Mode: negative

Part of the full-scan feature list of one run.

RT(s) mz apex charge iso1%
609 227.795 5.1e0 - -
609 157.871 4.7e0 - -
610 173.870 1.4e1 - -
610 172.868 9.8e0 - -
610 114.946 1.4e1 - -
610 172.827 9.1e0 - -
611 405.267 1.8e1 - -
611 485.271 1.2e1 - -
611 163.868 7.3e0 - -
612 195.806 1.4e1 - -
612 151.883 5.4e0 - -
613 127.873 2.0e1 - -
613 162.840 1.6e1 - -
613 183.014 1.1e1 - -
614 102.950 2.3e1 - -
614 208.820 4.1e0 - -
614 145.866 3.0e0 - -
615 160.839 2.0e1 - -
615 162.986 1.2e1 - -
615 205.837 1.1e1 - -
615 135.902 7.1e0 - -
615 339.198 1.1e1 - -
615 170.868 5.1e0 - -
616 117.928 2.8e1 - -
616 112.984 7.3e0 - -
616 265.153 7.1e0 - -
616 137.009 3.8e1 - -
616 199.808 1.5e1 - -
617 485.272 1.4e1 - -
617 145.929 1.3e1 - -
617 168.835 1.0e1 - -
617 272.789 7.1e0 - -
617 137.005 2.2e1 - -
617 155.870 6.1e0 - -
617 129.871 4.1e0 - -
618 161.854 8.7e0 - -
618 100.932 3.3e1 - -
618 199.804 1.0e1 - -
619 206.973 1.6e1 - -
619 173.878 1.3e1 - -
620 125.928 1.8e1 - -
620 182.863 5.1e0 - -
620 307.855 4.1e0 - -
620 174.877 1.7e1 - -
620 153.873 9.1e0 - -
621 198.882 3.0e0 - -
622 136.897 7.1e0 - -
622 160.844 2.0e1 - -
622 118.992 8.1e0 - -
623 195.811 1.5e1 - -
623 114.938 1.2e1 - -
623 162.979 1.2e1 - -
623 168.837 1.1e1 - -
623 122.890 7.1e0 - -
623 135.897 6.1e0 - -
623 339.204 5.1e0 - -
623 134.896 2.3e1 - -
624 159.869 9.1e0 - -
624 137.006 3.3e1 - -
625 405.268 1.9e1 - -
625 103.922 1.7e1 - -
625 170.835 1.5e1 - -
625 137.899 5.0e0 - -
626 123.897 8.4e0 - -
626 134.991 6.1e0 - -
627 198.866 5.7e0 - -
627 127.871 2.2e1 - -
627 125.924 1.7e1 - -
627 265.149 1.1e1 - -
628 197.806 1.7e1 - -
628 178.980 8.8e0 - -
628 173.869 1.2e1 - -
628 207.837 1.1e1 - -
629 134.891 2.9e1 - -
629 141.868 1.0e1 - -
629 187.848 1.1e1 - -
630 162.842 1.8e1 - -
630 145.932 1.1e1 - -
630 159.869 1.3e1 - -
631 100.932 2.7e1 - -
631 102.950 2.6e1 - -
631 183.016 1.2e1 - -
631 195.814 2.5e1 - -
631 157.868 7.1e0 - -
631 230.865 3.0e0 - -
632 262.865 1.1e1 - -
632 118.998 6.2e0 - -
632 122.900 5.1e0 - -
632 125.929 1.9e1 - -
632 127.875 1.8e1 - -
632 160.845 1.7e1 - -
632 170.835 1.6e1 - -
632 151.878 7.2e0 - -
632 187.979 6.9e0 - -
633 117.924 2.5e1 - -
633 160.842 2.2e1 - -
633 199.803 1.2e1 - -
633 137.012 2.8e1 - -
633 172.826 1.3e1 - -
633 179.839 5.1e0 - -
634 217.866 1.2e1 - -
634 150.911 3.0e0 - -
634 125.877 2.8e1 - -
635 162.839 2.1e1 - -
635 265.145 9.1e0 - -
635 124.895 4.1e0 - -
636 146.938 1.4e1 - -
636 134.892 2.3e1 - -
636 103.920 1.8e1 - -
636 205.840 1.1e1 - -
636 122.894 9.1e0 - -
636 181.930 2.0e0 - -
637 114.935 1.4e1 - -
637 134.988 1.3e1 - -
637 145.931 1.3e1 - -
637 144.914 8.6e0 - -
637 209.840 7.1e0 - -
637 155.873 6.1e0 - -
637 118.988 5.9e0 - -
637 170.833 1.7e1 - -
637 101.940 7.5e0 - -
638 125.874 3.7e1 - -
638 197.815 2.1e1 - -
638 195.811 1.8e1 - -
638 206.973 1.4e1 - -
638 172.866 8.2e0 - -
639 161.860 1.4e1 - -
639 162.989 1.3e1 - -
639 112.989 6.9e0 - -
639 109.937 3.0e0 - -
640 144.926 8.8e0 - -
640 134.891 2.1e1 - -
641 216.849 1.1e1 - -
641 101.933 8.1e0 - -
641 157.867 7.1e0 - -
641 137.009 3.6e1 - -
641 183.018 1.1e1 - -
641 297.151 6.1e0 - -
642 197.809 1.9e1 - -
642 207.835 1.2e1 - -
643 200.852 6.8e0 - -
643 171.859 4.1e0 - -
644 117.930 2.8e1 - -
644 144.922 1.4e1 - -
644 188.849 6.9e0 - -
645 127.871 2.7e1 - -
645 102.949 2.7e1 - -
645 168.845 1.3e1 - -
645 198.880 6.1e0 - -
645 180.858 4.2e0 - -
645 100.933 3.1e1 - -
645 169.898 7.9e0 - -
645 174.831 6.1e0 - -
646 122.894 8.1e0 - -
646 172.822 5.5e0 - -
646 136.890 1.3e1 - -
646 199.804 1.1e1 - -
647 172.836 1.3e1 - -
647 134.985 1.2e1 - -
647 199.851 9.1e0 - -
647 164.845 7.5e0 - -
647 101.920 3.0e0 - -
648 118.920 1.2e1 - -
648 174.872 9.4e0 - -
649 125.929 1.8e1 - -
649 143.866 8.1e0 - -
649 122.898 8.1e0 - -
649 134.894 3.1e1 - -
649 117.930 2.3e1 - -
649 206.828 6.1e0 - -
650 170.837 1.4e1 - -
650 418.984 9.8e0 - -
650 187.860 9.1e0 - -
650 123.898 6.4e0 - -
651 155.868 9.6e0 - -
651 183.017 1.4e1 - -
651 172.865 9.1e0 - -
652 199.808 1.2e1 - -
652 122.889 5.1e0 - -
652 187.980 5.1e0 - -
652 178.974 7.8e0 - -
653 405.264 1.6e1 - -
654 135.903 9.1e0 - -
654 206.822 7.1e0 - -
655 125.924 2.3e1 - -
655 173.869 1.4e1 - -
655 485.276 8.1e0 - -
655 118.016 3.0e0 - -
655 151.876 9.9e0 - -
656 418.970 9.1e0 - -
656 187.973 6.1e0 - -
657 160.841 2.2e1 - -
658 100.932 4.0e1 - -
658 168.836 1.1e1 - -
659 146.947 9.1e0 - -
659 114.938 1.4e1 - -
659 101.939 1.4e1 - -
659 172.869 1.3e1 - -
659 183.011 1.0e1 - -
659 118.934 1.0e1 - -
660 178.979 7.1e0 - -
660 162.840 2.6e1 - -
660 102.952 2.0e1 - -
660 405.272 1.6e1 - -
660 164.842 1.0e1 - -
661 159.860 8.1e0 - -
661 297.162 8.1e0 - -
661 145.930 1.0e1 - -
661 162.982 9.8e0 - -
661 135.899 8.1e0 - -
662 200.851 1.5e1 - -
662 485.280 7.1e0 - -
662 186.846 7.0e0 - -
662 197.810 2.7e1 - -
662 195.813 2.5e1 - -
662 146.942 1.4e1 - -
662 123.899 4.1e0 - -
663 153.877 8.1e0 - -
664 161.856 7.5e0 - -
664 172.833 1.1e1 - -
665 217.864 1.1e1 - -
665 112.985 8.1e0 - -
665 129.870 4.1e0 - -
665 103.919 1.3e1 - -
665 197.862 8.0e0 - -
666 117.929 3.3e1 - -
667 164.837 1.1e1 - -
667 146.939 1.0e1 - -
668 114.934 1.3e1 - -
668 102.948 2.7e1 - -
669 162.983 1.3e1 - -
669 179.839 4.1e0 - -
670 174.831 7.1e0 - -
670 100.934 2.5e1 - -
670 162.839 2.1e1 - -
671 162.977 1.0e1 - -
671 160.845 2.3e1 - -
671 135.900 7.1e0 - -
671 112.983 6.1e0 - -
672 134.898 2.3e1 - -
672 101.925 8.9e0 - -
672 178.985 7.1e0 - -
673 125.875 3.5e1 - -
674 136.897 1.1e1 - -
674 173.872 7.4e0 - -
674 153.867 8.0e0 - -
675 137.006 3.3e1 - -
675 129.870 6.1e0 - -
675 125.926 2.0e1 - -
675 197.861 6.1e0 - -
676 197.809 2.1e1 - -
676 175.871 3.0e0 - -
676 100.931 3.1e1 - -
676 174.862 1.2e1 - -
677 134.894 2.8e1 - -
677 102.948 2.5e1 - -
678 136.892 1.4e1 - -
678 297.154 2.0e1 - -
678 134.987 8.2e0 - -
679 127.872 2.2e1 - -
679 157.869 6.7e0 - -
679 406.287 4.1e0 - -
680 205.839 1.0e1 - -
680 179.838 6.1e0 - -
680 170.833 2.0e1 - -
680 199.798 1.4e1 - -
681 143.867 7.1e0 - -
681 266.143 5.1e0 - -
682 173.871 1.6e1 - -
682 164.844 9.1e0 - -
682 160.842 2.5e1 - -
682 195.806 1.5e1 - -
682 146.937 1.0e1 - -
682 118.990 9.1e0 - -
682 339.199 9.1e0 - -
683 135.905 7.1e0 - -
683 174.832 6.7e0 - -
683 113.934 5.1e0 - -
683 197.807 2.9e1 - -
683 162.841 2.1e1 - -
684 163.860 1.2e1 - -
684 136.889 1.6e1 - -
684 159.873 9.5e0 - -
684 155.865 6.1e0 - -
684 176.827 3.9e0 - -
685 125.932 2.1e1 - -
685 178.866 9.1e0 - -
686 160.845 2.5e1 - -
686 141.870 1.4e1 - -
687 179.841 5.1e0 - -
687 128.926 3.0e0 - -
688 102.950 2.7e1 - -
688 134.893 2.6e1 - -
688 146.944 1.6e1 - -
688 162.980 1.0e1 - -
689 485.287 1.2e1 - -
689 217.859 8.1e0 - -
690 103.921 1.2e1 - -
690 114.933 1.3e1 - -
690 122.893 8.7e0 - -
691 206.973 1.6e1 - -
691 135.898 9.1e0 - -
691 145.934 8.1e0 - -
692 195.813 2.0e1 - -
692 162.983 9.1e0 - -
692 118.904 9.0e0 - -
692 153.874 8.1e0 - -
692 112.982 1.2e1 - -
692 157.866 7.1e0 - -
693 127.874 2.4e1 - -
693 134.898 2.3e1 - -
693 123.879 6.1e0 - -
693 179.845 5.1e0 - -
694 125.872 3.1e1 - -
694 160.842 1.8e1 - -
694 122.898 6.9e0 - -
695 127.870 2.0e1 - -
695 200.858 8.1e0 - -
695 172.835 1.7e1 - -
696 100.933 3.5e1 - -
696 197.808 2.3e1 - -
696 118.929 1.3e1 - -
696 187.989 1.1e1 - -
696 118.996 5.1e0 - -
697 180.897 6.1e0 - -
697 101.940 5.6e0 - -
698 178.976 1.2e1 - -
698 117.929 3.1e1 - -
698 102.949 2.1e1 - -
698 197.859 6.0e0 - -
699 134.894 3.3e1 - -
699 126.934 6.1e0 - -
700 206.975 1.0e1 - -
700 112.985 1.0e1 - -
700 217.863 8.1e0 - -
700 122.891 6.1e0 - -
700 141.871 1.4e1 - -
700 144.917 1.2e1 - -
700 101.922 3.5e0 - -
701 208.827 6.1e0 - -
701 151.879 5.0e0 - -
701 162.842 2.4e1 - -
701 297.157 2.0e1 - -
701 136.893 1.7e1 - -
702 405.259 1.4e1 - -
702 101.943 1.0e1 - -
702 187.849 6.1e0 - -
702 160.843 2.8e1 - -
703 146.939 1.1e1 - -
703 125.927 1.8e1 - -
703 216.856 1.4e1 - -
703 161.864 1.3e1 - -
704 155.866 6.1e0 - -
704 141.867 1.0e1 - -
705 265.151 3.8e1 - -
705 117.927 3.2e1 - -
705 125.875 3.7e1 - -
705 114.936 1.7e1 - -
705 173.872 1.4e1 - -
706 200.860 1.1e1 - -
707 199.854 2.4e1 - -
707 206.979 1.1e1 - -
707 117.929 3.3e1 - -
707 162.838 1.9e1 - -
707 118.990 7.1e0 - -
707 103.920 7.1e0 - -
708 128.927 9.1e0 - -
708 309.171 5.1e0 - -
708 405.273 1.8e1 - -
709 137.008 2.6e1 - -
710 113.924 6.1e0 - -
710 160.846 2.2e1 - -
710 190.922 7.1e0 - -
711 134.895 2.8e1 - -
711 102.951 2.1e1 - -
711 173.867 1.1e1 - -
711 129.933 6.1e0 - -
711 134.989 9.1e0 - -
712 195.816 2.0e1 - -
712 103.916 6.4e0 - -
712 178.976 1.0e1 - -
713 162.985 1.2e1 - -
713 118.995 8.1e0 - -
714 144.923 1.8e1 - -
714 114.936 1.4e1 - -
714 180.864 5.5e0 - -
714 172.831 1.8e1 - -
714 164.837 6.1e0 - -
714 118.013 4.1e0 - -
715 141.870 1.0e1 - -
715 161.871 9.1e0 - -
715 135.899 7.2e0 - -
715 200.859 8.1e0 - -
715 135.892 7.1e0 - -
715 339.188 6.1e0 - -
716 137.009 2.9e1 - -
716 205.851 5.2e0 - -
716 206.980 1.2e1 - -
716 216.851 1.1e1 - -
716 173.874 1.0e1 - -
